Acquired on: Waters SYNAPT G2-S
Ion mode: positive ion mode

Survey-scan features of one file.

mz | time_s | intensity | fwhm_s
265.216 | 703 | 1.7e3 | 11
631.416 | 703 | 1.6e3 | 6
247.205 | 703 | 1.6e3 | 8
253.215 | 703 | 1.3e3 | 15
207.171 | 703 | 1.3e3 | 13
423.281 | 703 | 1.2e3 | 15
175.108 | 703 | 9.9e2 | 8
235.204 | 703 | 9.3e2 | 61
119.079 | 703 | 9.3e2 | 29
430.399 | 705 | 1.5e4 | 7
275.111 | 705 | 1.5e4 | 9
357.176 | 705 | 9.1e3 | 66
543.357 | 705 | 6.5e3 | 9
397.170 | 705 | 5.9e3 | 49
565.372 | 705 | 5.6e3 | 9
241.215 | 705 | 5.1e3 | 9
209.151 | 705 | 5.1e3 | 9
413.145 | 705 | 3.0e3 | 49
587.386 | 705 | 3.0e3 | 8
311.202 | 705 | 2.3e3 | 13
263.199 | 705 | 1.9e3 | 11
145.096 | 705 | 1.7e3 | 9
311.297 | 705 | 1.4e3 | 11
265.180 | 705 | 1.4e3 | 11
117.064 | 705 | 1.4e3 | 11
167.015 | 705 | 1.3e3 | 36
359.176 | 705 | 1.2e3 | 51
284.296 | 705 | 1.1e3 | 27
169.028 | 705 | 1.0e3 | 6
152.999 | 705 | 9.6e2 | 17
133.095 | 705 | 9.5e2 | 30
499.327 | 707 | 5.8e3 | 11
521.343 | 707 | 5.4e3 | 9
457.301 | 707 | 4.9e3 | 13
283.080 | 707 | 3.8e3 | 13
479.284 | 707 | 2.8e3 | 15
179.031 | 707 | 1.9e3 | 36
512.829 | 707 | 1.6e3 | 9
251.091 | 707 | 1.6e3 | 49
1024.674 | 707 | 1.6e3 | 11
